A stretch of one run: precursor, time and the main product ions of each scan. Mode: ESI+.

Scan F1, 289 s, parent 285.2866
# large [20-100%]
240.231 285.288
# medium [5-20%]
109.101 119.087 151.146 155.109 155.141 193.119 209.186 215.014 219.097 220.208 227.135 229.180 239.163 241.239 242.124 245.101 263.002
# small [0-5%]
129.049 212.080 267.116

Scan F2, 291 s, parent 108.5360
# large [20-100%]
78.001 98.013
# medium [5-20%]
91.025 106.971

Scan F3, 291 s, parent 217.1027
# large [20-100%]
152.950 157.934 158.056 170.127 171.067 172.097 177.005 177.942 193.127 195.080 209.074
# medium [5-20%]
212.037

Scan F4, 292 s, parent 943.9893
# large [20-100%]
207.081 249.124 321.159 333.212 337.055 341.250 373.048 380.263 464.158 513.105 520.857 540.044 545.078 608.117 657.052 679.043 683.287 684.556 688.838 739.561 753.492 762.638 775.378 776.768 799.752 820.005 840.344 845.272 846.163 892.944 905.044 942.014 943.988
# medium [5-20%]
604.969 617.403 930.754

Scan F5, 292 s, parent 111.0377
# large [20-100%]
87.003 88.024 88.096 93.041 96.012 97.012 97.028 99.013 108.014 111.041

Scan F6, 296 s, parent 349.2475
# large [20-100%]
107.085 113.055 133.101 147.114 153.051 177.124 187.149 189.170 195.135 196.067 200.847 237.154 243.168 264.168 271.085 276.106 277.151 280.071 285.157 288.197 288.234 289.014 289.221 290.204 306.242 306.938 313.261 314.215 316.223 323.708 333.223 334.222 347.156 347.231 349.250
# medium [5-20%]
279.150

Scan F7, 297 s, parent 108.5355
# large [20-100%]
88.027 98.476 98.513

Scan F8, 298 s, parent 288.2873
# large [20-100%]
82.946 236.160 241.228 249.150 288.288
# medium [5-20%]
88.078 106.084 149.156 151.117 169.100 227.201 245.237 253.189 264.982 271.032 279.137
# small [0-5%]
194.070

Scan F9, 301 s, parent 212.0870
# large [20-100%]
89.061 115.074 128.004 128.062 130.085 131.088 133.969 134.960 151.978 164.984 167.949 168.103 175.034 176.036 182.068 193.005 194.960 195.117
# medium [5-20%]
158.001

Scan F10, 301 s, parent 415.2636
# large [20-100%]
115.071 141.091 143.996 156.076 157.038 172.132 184.023 196.119 203.042 207.127 212.121 228.161 230.023 254.807 259.122 259.987 274.974 297.250 312.219 323.200 328.698 332.164 336.216 350.303 354.253 355.229 357.252 386.921 398.221 413.240 413.301 415.261
# medium [5-20%]
109.064 301.142 393.897 398.137

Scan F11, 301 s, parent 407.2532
# large [20-100%]
121.040 151.111 183.078 267.212 381.229 389.234 390.261 407.254
# medium [5-20%]
115.076 129.052 139.051 143.106 145.100 154.048 154.085 161.029 177.124 197.053 207.096 208.979 212.066 212.095 213.164 229.077 236.961 239.185 241.157 249.011 253.192 291.218 332.269 341.901 343.148 387.300 389.282 405.227

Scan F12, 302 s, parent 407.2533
# large [20-100%]
101.061 121.038 196.103 313.243 407.255
# medium [5-20%]
95.081 98.062 119.091 125.108 139.051 143.105 144.105 144.136 157.101 160.123 187.181 206.156 209.089 219.029 244.077 257.206 261.126 273.141 285.043 291.204 322.222 327.251 367.986 371.227 375.202 378.745 389.159 389.251 391.234 405.216 405.258

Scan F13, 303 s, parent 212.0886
# large [20-100%]
97.993 130.088 136.157 157.031 163.039 170.156 170.190 171.133 179.106 183.148 187.021 188.086 189.966 195.113 195.122 212.091

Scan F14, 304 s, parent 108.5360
# large [20-100%]
86.903 87.005 90.944 97.026 98.048 99.953 100.017

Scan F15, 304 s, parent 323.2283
# large [20-100%]
95.083 107.088 115.048 115.063 115.110 119.087 120.877 123.130 143.993 145.100 147.114 149.102 156.133 157.078 161.070 169.092 170.135 178.070 185.134 205.110 212.944 223.959 227.189 227.969 235.110 243.099 245.224 247.208 257.117 262.215 262.903 263.189 287.202 305.036 307.245 313.155

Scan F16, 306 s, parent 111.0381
# large [20-100%]
87.994 88.020 88.068 88.081 97.026 97.045 99.007 100.031
# medium [5-20%]
88.121

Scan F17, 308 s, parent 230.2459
# large [20-100%]
230.245
# medium [5-20%]
87.045 97.989 121.100 153.972 172.093 175.116 187.144 189.098 195.002 209.112 211.126 212.248 213.144 213.190 213.248
# small [0-5%]
173.148 211.201

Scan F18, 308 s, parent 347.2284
# large [20-100%]
131.085 287.197 288.199 288.240 347.228
# medium [5-20%]
85.064 115.035 115.050 172.012 174.987 176.104 185.087 189.109 190.956 198.134 215.107 219.041 236.166 243.158 251.089 252.992 253.195 263.157 265.247 266.138 285.187 289.213 307.032 308.664 323.064 330.239 331.004 331.088 331.154 345.210 345.283

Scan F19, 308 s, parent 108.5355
# large [20-100%]
86.004 87.004 98.017 98.510 99.611

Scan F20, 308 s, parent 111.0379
# large [20-100%]
79.017 87.001 88.027 97.025 98.023

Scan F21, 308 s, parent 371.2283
# large [20-100%]
111.015 111.043 116.071 137.054 183.151 184.120 187.061 197.059 199.039 203.132 217.939 219.088 229.182 230.874 247.204 271.910 310.171 311.201 313.212 328.219 333.353 337.876 338.242 342.699 344.087 351.126 353.346 371.228
# medium [5-20%]
95.085 195.994 212.947 313.387 313.700 354.831 369.138 369.249

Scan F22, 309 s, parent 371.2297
# large [20-100%]
188.028 229.074 313.215 331.204 333.226 369.283 371.228
# medium [5-20%]
112.109 126.088 147.070 172.098 193.121 209.146 211.198 212.095 222.159 255.172 264.995 267.161 270.214 271.104 299.093 312.198 328.226 335.130 335.207 338.246 344.977 346.881 351.260 352.229 353.009 355.255 364.129 369.150 369.226

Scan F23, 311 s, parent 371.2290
# large [20-100%]
138.133 147.118 153.100 177.084 226.153 243.059 265.024 265.118 313.210 328.219 329.063 331.262 353.215 369.012 369.219 371.232
# medium [5-20%]
107.090 146.103 165.083 197.011 202.105 204.987 226.102 248.103 259.125 313.031 314.221 331.208 347.188 353.264 361.252 369.379

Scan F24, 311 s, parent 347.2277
# large [20-100%]
89.034 112.095 113.078 133.098 139.079 151.092 156.101 157.081 160.090 161.133 171.122 173.154 175.129 175.150 215.151 223.144 227.177 245.900 253.202 257.065 260.988 261.798 271.219 287.195 288.200 288.234 290.218 293.127 302.026 313.253 316.262 330.192 330.297 330.998 345.180 347.227

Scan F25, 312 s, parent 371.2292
# large [20-100%]
107.088 129.054 313.212 314.220 371.229
# medium [5-20%]
79.023 93.072 118.050 127.074 139.109 140.183 170.073 176.151 179.026 202.139 217.194 225.129 226.100 229.035 237.215 261.129 295.197 301.153 313.274 315.237 328.229 328.291 341.666 344.671 347.096 350.988 353.294 355.243 357.235 369.188 369.301

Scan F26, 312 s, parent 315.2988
# large [20-100%]
107.084 110.083 117.001 119.087 142.084 145.102 153.099 163.148 187.024 199.096 215.058 231.047 236.096 245.227 251.102 254.247 255.211 255.242 263.099 270.245 272.240 280.270 281.246 297.212 297.288 298.278 315.300
# medium [5-20%]
108.076 136.094 141.117 143.105 256.139 256.206 273.036 273.236 297.250

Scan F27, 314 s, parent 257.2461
# large [20-100%]
87.045 97.102 103.072 117.091 125.097 149.129 179.180 181.128 187.146 199.129 215.939 220.866 239.145

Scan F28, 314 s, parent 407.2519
# large [20-100%]
101.059 115.050 121.038 133.103 151.094 158.021 165.088 182.079 223.067 241.002 263.173 264.083 278.897 290.275 293.165 305.050 311.219 340.241 343.258 353.252 365.815 369.169 373.175 389.245 390.246 390.279 391.258 405.272 407.256
# medium [5-20%]
157.138 199.048 296.952 312.177 345.162 404.314

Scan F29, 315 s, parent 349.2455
# large [20-100%]
95.085 101.057 107.968 131.086 143.996 155.116 157.108 160.107 161.132 165.124 166.984 173.175 175.150 184.985 187.146 188.118 197.137 204.140 212.147 213.850 222.987 253.226 258.863 271.212 275.023 280.889 284.248 288.240 289.203 289.238 293.226 311.928 314.207 327.122 330.297 331.235

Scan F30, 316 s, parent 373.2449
# large [20-100%]
313.213 373.243
# medium [5-20%]
105.902 135.115 313.275 314.218 315.215 371.224
# small [0-5%]
121.100 139.112 189.090 254.249 335.218

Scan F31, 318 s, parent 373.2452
# large [20-100%]
313.213
# medium [5-20%]
95.108 155.067 232.945 244.049 254.243 259.266 262.149 268.256 283.086 291.255 302.676 312.673 313.958 314.215 315.215 329.810 331.223 334.109 373.247
# small [0-5%]
96.080 167.102 194.863 217.192 255.249 257.254 271.108 275.112 312.933 314.120 314.158 314.264 348.223 350.147 355.236 371.231

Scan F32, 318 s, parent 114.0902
# large [20-100%]
114.091
# medium [5-20%]
95.893 96.080
# small [0-5%]
96.010

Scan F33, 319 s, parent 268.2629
# large [20-100%]
80.946 96.076 97.102 109.097 115.072 137.128 147.116 186.111 210.849 238.253 268.260
# medium [5-20%]
85.101 170.190 193.158 211.115 228.086 240.195 251.184 251.209 254.865

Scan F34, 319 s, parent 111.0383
# large [20-100%]
75.060 87.001 88.022 97.989 98.029 102.031 105.012 111.041
# medium [5-20%]
87.071

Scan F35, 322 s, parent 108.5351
# large [20-100%]
87.001 88.020 93.043 98.013 100.035

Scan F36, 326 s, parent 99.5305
# large [20-100%]
80.988 88.022 90.048

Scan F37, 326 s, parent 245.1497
# large [20-100%]
245.150
# medium [5-20%]
83.085 96.088 109.099 128.056 149.126 164.163 172.106 185.015 186.114 187.111 191.017 211.175 222.960 227.126 228.146 229.222

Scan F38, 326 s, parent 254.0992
# large [20-100%]
87.043 98.986 149.124 158.031 161.057 172.097 176.043 215.012 254.096
# medium [5-20%]
111.078 119.087 195.002 195.227 196.019 201.205 235.171
# small [0-5%]
97.897

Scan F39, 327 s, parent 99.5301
# large [20-100%]
79.014 87.004 88.024 97.028
# small [0-5%]
97.061

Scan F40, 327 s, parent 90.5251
# large [20-100%]
84.955 88.020 90.522

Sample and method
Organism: Homo sapiens
Acquired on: maXis
Method: C18 positive ESI, maXis Q-TOF
Treatment: personal products before study
Clinical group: healthy
Time: week 0
Material: skin swab, Arm
Dataset: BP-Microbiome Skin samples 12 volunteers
